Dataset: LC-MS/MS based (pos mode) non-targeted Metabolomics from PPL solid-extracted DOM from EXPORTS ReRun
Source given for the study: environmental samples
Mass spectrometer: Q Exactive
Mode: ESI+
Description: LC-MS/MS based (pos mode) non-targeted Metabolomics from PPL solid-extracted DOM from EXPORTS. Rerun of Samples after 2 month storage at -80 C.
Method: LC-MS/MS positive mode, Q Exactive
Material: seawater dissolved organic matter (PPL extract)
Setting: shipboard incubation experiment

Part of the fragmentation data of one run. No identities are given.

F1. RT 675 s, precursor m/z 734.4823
(74.0970 100) (185.1597 42) (217.0225 38) (183.1623 37) (217.0477 17) (303.3398 10) (147.1859 8) (485.8376 7) (353.6605 6) (77.9800 6) (610.8544 6) (160.8605 6) (405.4264 6) (200.0773 6) (57.0706 5)

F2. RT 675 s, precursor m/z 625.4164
(74.0971 100) (185.1598 29) (183.1622 25) (98.1196 6) (147.1857 6) (306.7139 6) (61.0104 5)

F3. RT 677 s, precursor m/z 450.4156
(74.0971 100) (57.0706 12) (303.3374 5) (89.0599 4) (78.1107 3) (85.1019 3) (398.8242 3) (398.0533 3) (151.8639 3)

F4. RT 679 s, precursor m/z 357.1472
(357.1462 100) (74.0969 21) (80.9486 7) (313.9250 6) (54.0189 4)

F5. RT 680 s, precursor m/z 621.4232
(74.0971 100) (183.1623 50) (217.0436 20) (185.1594 12) (147.1857 9) (217.0176 4) (303.3160 4) (303.3478 3) (76.9950 3) (525.6691 2) (105.0586 2) (83.0719 2) (57.0706 2)

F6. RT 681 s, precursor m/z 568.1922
(74.0971 100) (217.2540 19) (299.0610 16) (237.0792 14) (132.0550 10) (91.0577 9) (285.0095 6) (167.0550 5) (223.0634 5) (355.0687 5) (89.0601 5) (57.0705 5) (225.0437 4) (303.3350 4) (73.0474 3) (359.0262 3) (115.9239 2) (186.0099 2)

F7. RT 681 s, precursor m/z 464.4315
(74.0970 100) (217.0919 24) (217.0650 20) (182.1540 10) (57.0706 10) (303.3436 8) (200.1646 6) (460.4045 6) (264.0781 6) (133.0594 6) (272.1551 6) (111.9820 5)

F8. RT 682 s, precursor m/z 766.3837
(74.0971 100) (475.1271 83) (219.1740 27) (217.8769 25) (57.0706 12) (80.9483 5) (668.2174 5) (187.9293 5) (90.0376 4) (273.1276 4)

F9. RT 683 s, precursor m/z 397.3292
(397.3289 100) (80.9483 15) (339.1553 11) (303.3394 8) (57.0706 8) (142.9392 7) (74.0970 7) (54.0460 4) (341.2470 4) (79.0685 4) (117.0168 4) (179.9791 4) (148.1598 3)

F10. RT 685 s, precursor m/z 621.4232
(74.0971 100) (183.1619 40) (217.8760 21) (217.8496 14) (185.1590 12) (147.1852 7) (208.9990 5) (113.8612 5) (426.3616 4)

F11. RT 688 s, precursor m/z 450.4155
(74.0970 100) (80.9481 19) (57.0705 9) (195.1232 8) (217.2737 7) (129.9875 7) (303.3412 6) (71.0507 4) (155.9570 4)

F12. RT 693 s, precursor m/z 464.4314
(74.0971 100) (217.1262 37) (217.1532 21) (303.3244 11) (57.0706 9) (357.1494 8) (227.7991 6)

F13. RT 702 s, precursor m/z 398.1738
(357.1469 100) (74.0969 7) (398.1757 6) (142.9178 6) (92.9650 5)

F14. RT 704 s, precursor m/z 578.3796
(74.0970 100) (80.9480 15) (57.0705 13) (464.2476 6)

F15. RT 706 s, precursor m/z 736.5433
(74.0970 100) (57.0706 14) (495.2675 11) (218.0876 9) (439.2015 9) (551.3260 6) (383.1418 5) (218.0616 4) (303.3239 2) (607.3835 2) (327.0767 2) (231.2675 2) (732.6281 2)

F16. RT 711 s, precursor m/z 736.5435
(74.0971 100) (57.0706 14) (495.2663 11) (439.2037 6) (551.3295 5) (383.1406 4) (607.3897 4)

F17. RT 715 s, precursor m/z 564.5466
(210.1855 100) (74.0971 22) (303.3301 8) (227.2112 7) (469.7411 5) (477.0404 4) (80.8933 4) (59.8945 4) (167.8133 4) (261.0327 4)

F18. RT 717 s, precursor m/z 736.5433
(74.0970 100) (57.0705 15) (495.2689 11) (439.1995 7) (551.3231 7) (383.1402 4) (607.3856 3) (357.1457 3) (183.0084 3) (623.1063 2) (266.2871 2) (312.0411 2)

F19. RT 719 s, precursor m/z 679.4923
(74.0970 100) (357.1461 11) (303.3191 8) (75.0992 6)

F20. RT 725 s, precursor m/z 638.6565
(282.2792 100) (310.3102 99) (74.0971 43) (309.3258 28) (281.2949 25) (327.3359 21) (299.3057 19) (224.0307 12) (565.5649 10) (57.0706 7) (151.8735 6) (313.3305 6) (175.9476 6) (391.7375 6) (194.8902 6)

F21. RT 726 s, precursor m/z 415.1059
(357.1472 100) (80.9485 24) (398.1694 4) (357.0960 4) (82.9455 3) (303.3312 3)

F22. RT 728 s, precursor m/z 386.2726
(74.0971 100) (57.0706 21) (141.8425 5) (234.0449 5)

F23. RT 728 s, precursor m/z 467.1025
(467.1026 100) (220.8695 16) (74.0969 13) (68.8878 6) (280.3175 6) (141.8920 5) (64.9562 5) (54.0267 5)

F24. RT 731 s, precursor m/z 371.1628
(371.1624 100) (218.1927 20) (218.1656 13) (202.3065 5) (108.1570 5) (79.6442 5) (88.2738 5) (111.4444 4)

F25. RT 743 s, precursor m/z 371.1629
(371.1636 100) (217.0119 44) (91.0577 37) (285.0100 18) (73.0473 8) (80.9485 6) (303.3130 5) (74.0971 5) (303.3448 5) (123.0715 5) (266.2010 4) (107.8925 4)

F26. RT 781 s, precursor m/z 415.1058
(357.1470 100) (80.9485 31) (91.0580 10) (344.9754 8) (82.9455 6) (357.0963 4) (398.1732 4) (223.8734 4) (73.0474 4) (218.9179 3) (90.9772 3) (382.1908 2) (55.9686 2)

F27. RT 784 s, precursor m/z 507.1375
(371.1626 100) (217.2473 23) (301.0583 14) (167.0555 11) (91.0581 11) (169.0526 8) (303.0583 8) (348.9731 7) (73.0472 6) (302.0605 5) (300.0633 4) (149.0443 4) (93.0547 4) (371.1083 4) (299.0622 4) (168.0563 3) (303.3189 3) (162.0678 3) (303.3510 3) (75.0441 2) (294.7865 2)

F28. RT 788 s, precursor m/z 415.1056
(91.0579 100) (357.1471 88) (344.9764 88) (73.0474 50) (80.9485 24) (114.0736 12) (82.9453 7) (367.9898 7) (326.9651 4) (90.9770 3) (398.1706 2) (345.0254 2) (160.9695 2)

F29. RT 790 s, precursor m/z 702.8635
(226.9514 100) (90.9772 75) (158.9641 62) (220.0293 16) (371.1630 13) (303.3242 6) (89.0599 6) (294.2396 5) (141.9685 4) (375.8163 4)

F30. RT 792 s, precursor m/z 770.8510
(226.9515 100) (90.9772 67) (158.9643 62) (371.1634 20) (362.9283 10) (129.9882 6)

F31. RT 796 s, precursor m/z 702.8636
(226.9514 100) (90.9771 76) (158.9642 68) (371.1617 20) (362.9271 6) (129.9878 6) (437.0123 5) (280.2615 5)

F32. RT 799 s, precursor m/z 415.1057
(357.1473 100) (80.9483 25) (82.9453 13) (90.9770 7) (398.1733 4) (344.9750 4) (365.0469 3) (115.0268 3)

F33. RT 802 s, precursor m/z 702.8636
(226.9515 100) (90.9772 74) (158.9642 65) (371.1609 16) (362.9270 9) (303.3190 6) (129.9880 5) (431.4413 4) (340.8411 4) (574.6763 4) (489.5031 4) (208.2517 4) (405.2776 4)

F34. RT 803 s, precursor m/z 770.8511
(226.9515 100) (158.9641 61) (90.9771 60) (371.1631 28) (169.8967 6) (618.6752 6) (509.8268 6) (80.9483 5) (265.1886 5) (566.1970 5)

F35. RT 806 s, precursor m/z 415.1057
(357.1468 100) (80.9484 25) (82.9454 14) (90.9771 5) (91.0582 5) (218.9207 4) (344.9777 4) (290.3542 3) (214.2432 3)

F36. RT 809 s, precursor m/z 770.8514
(226.9515 100) (90.9771 67) (158.9645 58) (217.0896 56) (371.1617 24) (362.9285 11) (303.3198 10) (226.9276 7) (118.0690 5) (68.9423 5) (101.9039 5)

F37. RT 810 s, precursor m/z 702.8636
(226.9513 100) (90.9771 71) (158.9643 61) (371.1629 14) (224.0368 7) (89.0607 5) (362.9258 4) (55.9330 4)

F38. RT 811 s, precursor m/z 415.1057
(357.1472 100) (80.9484 23) (82.9454 13) (219.0684 10) (219.0937 9) (90.9770 7) (398.1762 5) (303.3348 5) (91.0579 4) (74.0966 4)

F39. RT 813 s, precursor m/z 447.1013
(311.1256 100) (142.9387 37) (90.9775 11) (155.9005 7) (407.6797 7) (276.7005 7) (260.1781 7) (353.4074 7) (200.0616 7) (106.9511 6)

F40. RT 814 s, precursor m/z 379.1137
(311.1263 100) (142.9387 49) (303.3271 16) (90.9771 5) (260.8337 4)

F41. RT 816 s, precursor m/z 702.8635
(226.9514 100) (90.9772 73) (158.9641 65) (371.1609 14) (362.9240 8) (226.9274 7) (303.3257 5) (164.8154 4) (129.9876 4) (298.1003 4) (201.9439 4) (431.1148 4) (164.8393 3)

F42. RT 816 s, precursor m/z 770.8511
(226.9514 100) (90.9771 68) (158.9638 55) (371.1628 17) (362.9254 11) (74.0970 5) (241.9632 5) (129.9878 5) (433.4636 5) (77.9733 4) (75.0575 4)

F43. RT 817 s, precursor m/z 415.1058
(357.1473 100) (80.9483 27) (82.9452 16) (405.2765 6) (251.8291 5) (196.0022 4)

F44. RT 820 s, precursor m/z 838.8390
(226.9518 100) (90.9772 56) (158.9641 42) (362.9271 16) (80.9485 10) (430.9088 8) (129.9881 8) (303.3318 8) (776.5597 7) (836.0800 6) (371.1599 6) (222.2195 6) (233.9168 6) (245.1156 6) (89.0411 5)

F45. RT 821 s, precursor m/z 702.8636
(226.9516 100) (90.9772 85) (158.9642 64) (220.8746 14) (371.1613 10) (362.9269 7) (129.9880 6) (604.9297 4) (431.1202 4) (96.9231 4)

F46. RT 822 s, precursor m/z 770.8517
(226.9514 100) (90.9771 66) (158.9642 60) (371.1626 17) (362.9275 10) (129.9872 4) (479.0785 4) (174.8797 3)

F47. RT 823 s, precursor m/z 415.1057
(357.1469 100) (80.9482 22) (82.9454 18) (90.9772 11) (79.9782 5) (272.7504 5) (247.7958 5) (140.0362 5) (354.8295 5) (143.9035 5)

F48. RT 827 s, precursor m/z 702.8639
(226.9514 100) (90.9772 79) (158.9641 60) (371.1622 15) (362.9290 6) (129.9877 6) (226.9764 4) (438.7139 4) (294.9389 4) (666.3447 3) (693.2832 3) (68.0997 3)

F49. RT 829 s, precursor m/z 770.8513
(226.9514 100) (90.9771 63) (158.9642 56) (371.1632 12) (362.9256 11) (294.9367 7) (129.9875 5) (426.4214 4) (151.9890 4)

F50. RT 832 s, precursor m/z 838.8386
(226.9516 100) (158.9643 48) (90.9771 44) (362.9250 18) (371.1637 15) (294.9355 6) (376.9044 5) (676.5216 5) (722.4877 4)

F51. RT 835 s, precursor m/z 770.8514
(226.9515 100) (90.9772 67) (158.9640 62) (218.2422 25) (371.1621 14) (362.9257 10) (226.9272 7) (294.9387 5) (384.3064 5) (129.9873 5) (303.3263 5) (631.7979 4) (360.3602 4) (145.8576 4) (462.5069 4) (127.9991 3)

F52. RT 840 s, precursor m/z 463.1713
(417.1403 100) (435.1490 59) (397.1132 53) (440.1565 29) (395.0994 23) (399.1299 19) (377.0886 11) (91.0549 9) (379.1011 6) (415.1209 6) (203.0518 6) (341.0522 6) (369.0780 6) (295.1161 5) (264.8720 5) (138.9881 5) (238.1834 4)

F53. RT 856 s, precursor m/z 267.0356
(73.0475 100) (91.0576 95) (67.9354 59) (219.8755 49) (203.8802 47) (261.8873 45) (51.9405 38) (229.0015 37) (252.9820 30) (68.9432 29) (252.8190 23) (237.9202 22)

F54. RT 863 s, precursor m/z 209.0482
(209.0473 100) (125.0824 40) (207.0336 39) (203.9384 29) (73.0474 19) (155.9750 18) (72.9377 17) (167.0550 17) (113.9640 16) (117.9595 16) (193.0174 14) (91.0571 14) (203.8814 13) (131.9749 13) (192.9819 12) (90.9485 12) (82.0530 12) (169.0335 11) (194.9951 10) (195.1153 10)

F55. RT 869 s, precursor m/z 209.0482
(209.0478 100) (125.0823 29) (203.9386 29) (207.0334 28) (155.9751 21) (203.8808 19) (73.0477 17) (192.9816 14) (135.9699 13) (117.9603 13) (57.0706 12) (193.0162 12) (68.0501 12) (194.9960 10) (167.0565 10) (185.9983 10) (67.9354 9) (140.9745 9) (122.1477 9) (75.9031 9) (163.0345 8)

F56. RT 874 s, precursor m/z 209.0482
(209.0472 100) (203.9384 30) (155.9744 20) (207.0330 20) (185.9282 19) (192.9819 15) (194.9953 14) (117.9600 13) (203.8814 12) (193.0172 10) (68.0501 10) (67.9351 10) (201.1890 10)

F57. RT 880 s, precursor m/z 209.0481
(209.0472 100) (117.9596 47) (203.9380 35) (207.0331 21) (155.9744 19) (73.0472 16) (135.9704 15) (192.9793 15) (113.9639 14) (169.0343 13) (193.0164 13) (91.0576 12) (185.9284 12) (181.9525 10)

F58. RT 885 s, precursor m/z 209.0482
(117.9599 100) (203.9384 69) (209.0470 56) (135.9708 49) (155.9753 38) (203.8822 28) (185.9277 21) (207.0338 17) (67.9354 12) (73.0479 12)

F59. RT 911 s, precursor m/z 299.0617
(299.0621 100) (285.0293 71) (268.9976 27) (73.0475 20) (91.0580 13)

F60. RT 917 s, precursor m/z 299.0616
(285.0280 100) (299.0627 94) (268.9971 35) (73.0473 22) (91.0576 19) (100.0991 18) (220.9556 17) (53.9564 16)
